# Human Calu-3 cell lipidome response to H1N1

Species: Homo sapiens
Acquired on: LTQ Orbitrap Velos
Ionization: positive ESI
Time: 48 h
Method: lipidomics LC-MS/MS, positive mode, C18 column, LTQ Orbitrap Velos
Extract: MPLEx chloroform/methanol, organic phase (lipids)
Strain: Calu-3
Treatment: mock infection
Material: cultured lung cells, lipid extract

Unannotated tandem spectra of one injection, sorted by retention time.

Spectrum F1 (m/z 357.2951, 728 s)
dominant (>33%):
245.0997, 115.0825
intermediate (8-33%):
339.1552, 132.9908, 227.1812, 341.1284
minor (<8%):
113.1337, 301.2433, 298.9793, 348.8872, 296.9747, 239.1240, 311.1894

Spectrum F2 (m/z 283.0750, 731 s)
dominant (>33%):
265.2069, 247.2086
intermediate (8-33%):
266.2223, 241.1650, 227.1582
minor (<8%):
239.2990, 177.1299, 223.0862, 133.0774, 264.2879, 243.7639, 225.1216, 137.1548, 237.1857, 248.2304, 213.2260, 149.1377, 123.0983

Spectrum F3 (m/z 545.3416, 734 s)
dominant (>33%):
527.1315, 528.2263, 487.3940
intermediate (8-33%):
400.1552, 500.9951, 425.1953, 501.8905, 489.3480, 457.6902, 471.2889, 536.4522, 434.2111, 488.7128, 509.1929, 510.3801, 420.1704, 373.1903, 440.3732

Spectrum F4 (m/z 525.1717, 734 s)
dominant (>33%):
469.1112, 337.0191, 525.1727, 413.0495
minor (<8%):
147.1149, 239.0436, 184.0710

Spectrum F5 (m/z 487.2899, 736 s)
dominant (>33%):
375.1670, 319.1050
intermediate (8-33%):
263.0433, 219.1115
minor (<8%):
431.1310, 431.2267

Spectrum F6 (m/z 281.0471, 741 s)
dominant (>33%):
263.1885
intermediate (8-33%):
245.2384, 235.0231, 253.1358, 207.0332, 239.2773, 221.1559, 139.1364
minor (<8%):
264.2259, 222.9856, 205.1777, 211.1617, 240.0274, 175.1175, 179.1517, 199.1230, 161.1915, 169.1353

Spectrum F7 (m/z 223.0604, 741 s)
dominant (>33%):
223.0609
intermediate (8-33%):
207.0295, 209.0089, 105.0323
minor (<8%):
145.0631, 164.9556, 205.0982, 205.1182, 196.9628, 109.0999, 117.0686, 107.0475, 205.1940, 196.9299, 205.1567, 210.9871

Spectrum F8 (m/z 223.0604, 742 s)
dominant (>33%):
206.9747
intermediate (8-33%):
205.0894, 177.1190
minor (<8%):
149.0854, 167.0228, 195.2126, 209.0744

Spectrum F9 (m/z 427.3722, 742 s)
dominant (>33%):
111.0428, 129.0531, 101.0586
minor (<8%):
159.0786, 269.2076, 147.0640, 107.0480, 185.1149, 318.8503, 141.1609, 409.2664

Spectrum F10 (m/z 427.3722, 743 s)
dominant (>33%):
269.1763
intermediate (8-33%):
287.1436, 128.9753
minor (<8%):
409.2196, 111.0128, 418.9370, 410.2003, 141.1485

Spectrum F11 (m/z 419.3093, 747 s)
dominant (>33%):
275.1729, 127.1325, 293.1679
intermediate (8-33%):
401.1942, 402.2801, 149.0021, 359.0446
minor (<8%):
375.1652, 265.2901, 383.1138, 326.7907, 208.1555, 363.3596, 331.0764, 297.1288, 308.8734, 345.3528, 293.7886

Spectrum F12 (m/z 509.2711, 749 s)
dominant (>33%):
453.2268, 491.3409, 448.9754
intermediate (8-33%):
450.0123, 492.3463, 479.0765, 465.1934, 451.0670, 468.0699, 454.2622, 494.0555, 427.0636
minor (<8%):
425.6663, 452.0089, 389.3022, 473.2261, 501.6815, 357.2999

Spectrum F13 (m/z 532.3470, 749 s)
dominant (>33%):
375.1672, 431.2287
intermediate (8-33%):
487.2904
minor (<8%):
277.2125, 532.3445, 319.1052, 233.1865, 165.0890

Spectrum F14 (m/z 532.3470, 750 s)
dominant (>33%):
487.2810
intermediate (8-33%):
431.2299, 515.3553
minor (<8%):
514.4692

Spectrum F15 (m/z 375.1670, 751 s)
dominant (>33%):
319.1056, 375.1677, 263.0438

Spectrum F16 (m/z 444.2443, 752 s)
dominant (>33%):
343.1264
intermediate (8-33%):
287.0641, 399.1881
minor (<8%):
325.2699, 283.1053

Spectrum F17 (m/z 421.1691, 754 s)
dominant (>33%):
403.3282
intermediate (8-33%):
404.1416, 321.2928, 154.9528, 392.9853, 361.0320, 267.2216, 277.2415, 377.0799
minor (<8%):
365.2372, 375.3666, 389.0356, 413.2953, 338.1308, 251.2253, 377.9033, 225.0443, 336.0206

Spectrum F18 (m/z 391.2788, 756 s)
dominant (>33%):
279.1025, 148.9726
intermediate (8-33%):
113.0621, 261.0465, 166.9932
minor (<8%):
373.2646

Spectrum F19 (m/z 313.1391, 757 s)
dominant (>33%):
91.0533, 193.0988, 149.0215, 105.0322, 129.0531
intermediate (8-33%):
111.0429, 183.0993, 201.0435, 255.8853, 101.0586, 95.0846, 235.1094
minor (<8%):
283.0236, 123.1156, 254.0310, 202.9180, 97.1001

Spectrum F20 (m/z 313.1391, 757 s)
dominant (>33%):
205.0812
intermediate (8-33%):
193.1261, 238.9568, 149.0766, 295.2529
minor (<8%):
129.0655, 201.1423, 267.2680, 235.2315, 277.2699, 271.2404, 257.2872, 313.1395, 250.9844

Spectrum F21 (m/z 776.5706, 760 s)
dominant (>33%):
591.6693
intermediate (8-33%):
759.5126, 691.2457
minor (<8%):
734.1295, 767.3552, 757.5267, 758.6055, 656.8907, 557.0925, 754.2865, 750.4282, 741.5361, 732.5695, 738.3322, 508.7240, 390.1391, 320.9476, 568.9163

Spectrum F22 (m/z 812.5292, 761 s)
dominant (>33%):
725.5952, 605.5706, 207.9225, 627.6360, 714.6335
minor (<8%):
454.2448, 794.6106, 795.6981, 645.6548, 606.5962, 724.4623, 360.1770, 356.4296

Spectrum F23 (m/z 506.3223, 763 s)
dominant (>33%):
377.1731, 433.2353, 376.1695
intermediate (8-33%):
432.2320, 489.2951, 375.1676, 321.1100, 108.0430
minor (<8%):
390.1634, 496.0334, 377.2467, 274.2004, 97.0406, 158.0579, 406.8009, 116.8563, 187.8315, 310.0055

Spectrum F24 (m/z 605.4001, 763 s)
dominant (>33%):
95.0844, 109.0999, 265.2490, 97.1000, 135.1153, 123.1152, 111.1154, 121.0998
intermediate (8-33%):
267.2650, 247.2377, 149.1306, 137.1310, 93.0686, 151.1461, 165.1616
minor (<8%):
249.2572, 432.6988, 289.9463

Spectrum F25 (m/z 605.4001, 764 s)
dominant (>33%):
547.3301
intermediate (8-33%):
546.3682
minor (<8%):
509.2867, 265.2596, 587.3812

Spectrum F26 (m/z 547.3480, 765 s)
dominant (>33%):
487.3356
intermediate (8-33%):
529.2119, 488.4291
minor (<8%):
530.2668, 539.2041, 503.3566, 499.3540, 531.4448, 504.4243, 511.1722, 459.4907, 538.3029, 445.3127, 430.2297, 512.5193, 526.0280, 415.0220, 371.2613

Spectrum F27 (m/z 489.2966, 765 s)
dominant (>33%):
377.1734, 376.1710, 320.1087, 321.1110
intermediate (8-33%):
319.1056, 375.1662
minor (<8%):
264.0471, 265.0494, 433.1500, 433.2368, 263.0455

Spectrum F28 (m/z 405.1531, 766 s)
dominant (>33%):
349.0923
intermediate (8-33%):
293.0304
minor (<8%):
175.0127, 119.0246, 231.0750, 119.0840

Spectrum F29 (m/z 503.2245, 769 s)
dominant (>33%):
503.2253
intermediate (8-33%):
447.1636, 217.0960
minor (<8%):
353.1831, 371.1951, 315.1329, 297.1224, 391.1029

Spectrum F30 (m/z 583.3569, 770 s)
dominant (>33%):
525.3093, 571.7350
intermediate (8-33%):
565.3704, 566.1879, 523.2717, 340.9979
minor (<8%):
311.1584, 567.3188, 557.4084, 524.6194, 575.3503, 540.4034, 399.7870, 421.1107, 339.0370, 488.3013, 542.0659, 538.4764

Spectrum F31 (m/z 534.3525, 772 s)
dominant (>33%):
377.1735, 376.1711, 433.2352
intermediate (8-33%):
432.2325, 375.1678, 489.2970
minor (<8%):
320.1088, 321.1119, 319.1044, 488.2942, 534.3553, 431.2274

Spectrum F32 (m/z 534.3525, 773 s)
dominant (>33%):
489.2740
intermediate (8-33%):
433.2204, 488.3323, 432.2253
minor (<8%):
489.9580, 517.2692

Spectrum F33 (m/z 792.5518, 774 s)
dominant (>33%):
607.5935, 775.5532
intermediate (8-33%):
705.5826, 605.6013, 606.7076
minor (<8%):
774.3717, 622.5638, 748.1871, 591.5218, 633.4989, 663.5186, 747.3784, 630.0156, 381.4106, 732.3715, 687.7604, 441.2824, 399.3895

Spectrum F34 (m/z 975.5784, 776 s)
dominant (>33%):
376.1713, 375.1673, 432.2321, 377.1736
intermediate (8-33%):
431.2294, 433.2354, 319.1038, 320.1086, 488.2939
minor (<8%):
489.2973, 531.2579, 487.2926, 321.1125, 882.3136, 643.7645, 718.4746, 468.1392

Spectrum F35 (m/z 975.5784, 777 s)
dominant (>33%):
488.3154, 487.2835, 489.2972, 376.1508, 375.1570, 432.1902
intermediate (8-33%):
431.2366, 433.2839, 377.1912, 320.0966, 319.0968
minor (<8%):
263.0761, 321.1682, 264.0670, 957.5005, 430.4044, 958.2233

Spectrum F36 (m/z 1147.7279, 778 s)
dominant (>33%):
1084.6925, 1124.7950, 937.5383, 639.4939, 548.0688, 1131.4885, 616.5780, 1129.3682, 531.1752, 1061.1294, 802.0574, 1035.1500, 1099.8301, 974.7778, 1041.7570, 950.5767, 617.5894, 1051.5055

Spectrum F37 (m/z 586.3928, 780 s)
dominant (>33%):
526.3380, 487.3537, 569.4227, 545.3236, 527.3384, 525.3366, 568.3252
intermediate (8-33%):
528.5287, 431.2516, 531.2723
minor (<8%):
575.0994, 530.4078, 547.2989, 334.1560, 563.1977, 543.3973, 512.3884, 348.8569

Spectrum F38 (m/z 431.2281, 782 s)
dominant (>33%):
375.1674, 319.1052
intermediate (8-33%):
98.9831, 263.0430
minor (<8%):
208.9500

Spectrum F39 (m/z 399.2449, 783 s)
dominant (>33%):
199.0702
intermediate (8-33%):
143.0086, 98.9831, 101.0950, 299.1578, 124.9986, 343.1259
minor (<8%):
111.0428, 101.0588, 243.0957, 287.0639, 375.1558, 129.0531

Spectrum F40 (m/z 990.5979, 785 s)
dominant (>33%):
973.3722, 816.9678, 850.6194, 844.5325, 375.4071, 972.3044, 689.5324, 928.8705, 796.3965, 632.4457, 588.5294, 413.4401, 964.5841, 812.9470, 305.1487, 367.0305, 744.9509, 955.7469

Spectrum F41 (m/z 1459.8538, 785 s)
dominant (>33%):
1375.7310, 1159.8069, 1394.2181, 936.2852, 1086.7205, 951.3933, 1445.5339, 1443.2378, 952.5206
intermediate (8-33%):
1052.5006, 1354.8190, 341.7422, 1402.6606, 1190.4685, 531.2760, 975.3208, 1398.8513, 1454.8218

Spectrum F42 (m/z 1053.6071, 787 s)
dominant (>33%):
997.4668, 585.1501
intermediate (8-33%):
993.6799, 995.9200, 771.0719, 701.6906, 567.0926, 511.2016, 1030.3500, 1032.9012, 422.0543, 696.5056, 998.6409, 1003.3030, 663.4075, 973.6818, 479.2740, 656.4460

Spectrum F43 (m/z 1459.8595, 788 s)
dominant (>33%):
1446.7588, 1432.0797, 1397.5480, 1098.5624, 1411.4296, 1417.7499
intermediate (8-33%):
944.4241, 773.2655, 1056.8477, 1351.4781, 893.2250, 865.3867, 1420.9073, 1204.3307, 1043.8229, 635.0400, 1398.4141, 659.1737

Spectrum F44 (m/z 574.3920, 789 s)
dominant (>33%):
487.3501
intermediate (8-33%):
557.4304, 556.4819, 431.2626, 516.3008, 518.2757
minor (<8%):
555.8094, 328.3004, 488.3699, 311.2835, 533.2201, 566.3006, 530.1277, 500.2138, 514.6922, 568.2340, 457.3153, 539.3613

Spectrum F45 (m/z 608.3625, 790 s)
dominant (>33%):
591.2345, 550.2587, 552.1089, 564.3663, 549.3373
intermediate (8-33%):
266.2354, 553.2712, 600.4736, 572.5513, 313.8140, 490.3972, 544.2135, 476.2354, 484.2588, 450.1266, 273.2827, 551.1401, 485.9801

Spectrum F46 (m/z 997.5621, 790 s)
dominant (>33%):
510.2762, 511.2794, 509.2720
intermediate (8-33%):
531.2598
minor (<8%):
308.2820, 412.8394, 244.2911, 186.7906, 380.4702, 528.6601, 495.5827, 318.7941, 96.9392, 578.4793, 276.9938, 395.2750, 345.7573, 301.6733

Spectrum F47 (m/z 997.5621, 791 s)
dominant (>33%):
510.2668, 511.3324, 509.2812
minor (<8%):
997.5598

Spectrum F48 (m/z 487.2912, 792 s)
dominant (>33%):
375.1676
intermediate (8-33%):
319.1054, 431.2289

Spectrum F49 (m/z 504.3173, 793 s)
dominant (>33%):
376.1706, 432.2318, 375.1681
intermediate (8-33%):
488.2953, 431.2299
minor (<8%):
319.1087, 320.1062, 370.2264, 263.9441, 500.8932

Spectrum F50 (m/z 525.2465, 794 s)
dominant (>33%):
469.2250
intermediate (8-33%):
465.2688, 507.2037, 455.2543, 226.9172, 429.4179, 366.2102
minor (<8%):
322.3044, 428.1089, 495.2948, 470.2632, 388.1034, 505.3426, 447.2125, 139.9448, 442.7054, 141.9129, 386.0795

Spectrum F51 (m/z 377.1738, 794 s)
dominant (>33%):
321.1115, 377.1735, 265.0491, 320.1089
intermediate (8-33%):
264.0470, 263.0437
minor (<8%):
119.0842, 319.1059

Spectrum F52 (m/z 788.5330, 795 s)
dominant (>33%):
184.0709, 603.5257
minor (<8%):
154.9486, 109.1297, 360.8018, 550.0225, 185.0762, 187.1721, 254.8117, 676.4092, 125.9679, 454.4355, 522.4744, 268.3156, 111.8556, 335.1101, 743.0074, 121.9028

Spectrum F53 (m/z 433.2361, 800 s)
dominant (>33%):
377.1272, 320.9599
intermediate (8-33%):
376.1850, 322.8651
minor (<8%):
210.9555, 318.9813, 375.3084, 279.1366

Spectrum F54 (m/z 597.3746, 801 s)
dominant (>33%):
579.2740, 567.2471, 509.2858, 354.2150
intermediate (8-33%):
550.3731, 521.4030, 541.2969, 542.2499, 591.2117, 565.2157, 537.6154, 534.1249, 409.1562, 547.2768, 511.4865, 551.3021, 580.1442, 433.3793

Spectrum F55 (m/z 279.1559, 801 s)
dominant (>33%):
149.0215
intermediate (8-33%):
95.0846, 109.1000, 261.2183, 123.1154, 197.0886, 135.1154, 243.2068
minor (<8%):
121.0991, 105.0321, 137.1301, 149.0941, 147.1160, 209.1500, 151.1465, 261.1838, 133.0997, 223.1662

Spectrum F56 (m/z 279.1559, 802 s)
dominant (>33%):
205.0971, 261.2245
intermediate (8-33%):
151.0309, 234.1117, 158.1475, 223.1691, 209.0172, 191.0783, 218.8961, 137.1673, 148.9847, 217.1616, 157.1667, 186.0011
minor (<8%):
193.0506

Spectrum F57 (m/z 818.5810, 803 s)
dominant (>33%):
633.6676
intermediate (8-33%):
731.5250
minor (<8%):
800.4078, 759.6643, 801.4197, 686.2402, 773.5544, 425.3511, 713.6050, 725.4432, 809.6639, 755.4468, 783.5189, 588.9580, 762.2728, 631.4668, 447.3547, 810.5848

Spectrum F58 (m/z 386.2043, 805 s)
dominant (>33%):
313.1159, 215.1401
intermediate (8-33%):
159.0784
minor (<8%):
187.1095, 257.0542, 375.1548

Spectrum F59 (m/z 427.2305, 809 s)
dominant (>33%):
111.0427, 129.0530, 101.0587
intermediate (8-33%):
269.2074
minor (<8%):
147.0633, 409.2809, 114.9812, 119.9445, 261.3281, 101.8497, 409.8951, 157.8922, 347.0479, 158.8574, 158.8640

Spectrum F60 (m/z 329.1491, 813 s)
dominant (>33%):
209.1731
intermediate (8-33%):
205.1331, 253.0448, 311.1145, 283.1993, 199.0494, 231.1931, 235.1987, 149.0240, 181.1750
minor (<8%):
166.9953, 204.0105, 189.2156, 175.0199, 281.0568, 202.9857
